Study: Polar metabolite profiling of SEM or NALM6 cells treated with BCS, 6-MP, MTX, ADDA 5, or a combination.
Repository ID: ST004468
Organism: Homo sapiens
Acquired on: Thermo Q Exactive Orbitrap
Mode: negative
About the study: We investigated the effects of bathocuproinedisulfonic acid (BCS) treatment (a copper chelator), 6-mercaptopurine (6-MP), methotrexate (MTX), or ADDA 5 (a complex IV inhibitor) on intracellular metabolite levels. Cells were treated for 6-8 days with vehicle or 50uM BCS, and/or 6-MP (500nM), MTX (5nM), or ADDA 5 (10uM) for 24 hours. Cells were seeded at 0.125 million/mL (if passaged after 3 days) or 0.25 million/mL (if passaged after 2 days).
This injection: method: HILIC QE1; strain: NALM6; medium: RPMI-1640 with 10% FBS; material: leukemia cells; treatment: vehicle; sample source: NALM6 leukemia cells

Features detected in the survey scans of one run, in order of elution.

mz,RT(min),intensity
163.025,13.69,5.3e5
142.999,13.69,4.8e5
293.177,13.69,4.7e5
155.993,13.69,4.6e5
74.025,13.69,4.5e5
105.019,13.72,2.4e6
80.965,13.72,1.5e6
191.020,13.72,1.4e6
111.009,13.72,1.1e6
89.025,13.72,1.1e6
101.025,13.72,9.6e5
136.041,13.72,9.4e5
99.009,13.72,9.2e5
117.019,13.72,9.0e5
129.031,13.72,8.5e5
87.009,13.72,8.1e5
96.970,13.72,6.4e5
161.009,13.72,5.6e5
166.015,13.72,5.5e5
76.970,13.72,4.6e5
155.000,13.72,4.4e5
88.004,13.74,1.0e6
75.009,13.74,9.2e5
115.004,13.77,7.5e5
73.017,13.77,6.2e5
103.004,13.77,5.1e5
173.105,13.91,4.4e6
214.000,13.91,3.5e6
306.986,13.91,2.6e6
335.017,13.91,1.9e6
170.010,13.91,1.8e6
131.083,13.91,1.5e6
183.113,13.91,1.5e6
366.971,13.91,1.0e6
229.977,13.91,8.9e5
255.234,13.91,6.6e5
116.929,13.91,6.5e5
257.982,13.91,6.4e5
73.017,13.91,5.0e5
293.177,13.91,4.9e5
194.906,13.91,4.7e5
155.001,13.91,4.6e5
197.003,13.91,4.6e5
251.016,13.96,6.5e5
101.025,13.99,1.1e6
99.009,13.99,8.6e5
191.020,13.99,8.2e5
96.970,13.99,4.9e5
366.971,14.09,8.5e5
135.030,14.10,5.1e6
105.019,14.10,2.5e6
335.017,14.10,1.8e6
80.965,14.10,1.3e6
251.016,14.10,6.9e5
76.970,14.10,4.8e5
364.992,14.20,6.6e5
255.233,14.20,5.9e5
306.986,14.21,2.8e6
229.977,14.21,1.6e6
257.982,14.21,5.5e5
293.177,14.21,4.8e5
99.009,14.24,9.1e5
111.009,14.29,1.1e6
115.004,14.29,1.0e6
166.015,14.29,9.1e5
103.004,14.29,7.6e5
75.009,14.32,8.8e5
129.031,14.32,8.1e5
87.009,14.32,7.4e5
83.025,14.32,4.6e5
154.015,14.34,7.3e6
135.030,14.34,5.9e6
147.030,14.34,3.5e6
170.010,14.34,3.5e6
88.988,14.34,2.7e6
138.020,14.34,2.5e6
127.004,14.34,1.7e6
116.929,14.34,1.5e6
106.996,14.34,1.4e6
80.965,14.34,1.3e6
136.041,14.34,1.1e6
191.020,14.34,1.0e6
89.025,14.34,1.0e6
88.004,14.34,1.0e6
117.020,14.34,9.5e5
257.982,14.34,8.9e5
76.970,14.34,7.1e5
123.009,14.34,4.7e5
306.986,14.36,2.9e6
229.977,14.36,2.7e6
335.017,14.36,2.5e6
251.016,14.36,8.6e5
185.987,14.37,1.7e6
96.970,14.37,6.2e5
74.025,14.37,5.2e5
194.906,14.40,1.1e6
105.019,14.51,2.8e6
155.000,14.51,5.2e5
99.009,14.62,1.0e6
255.233,14.65,1.0e6
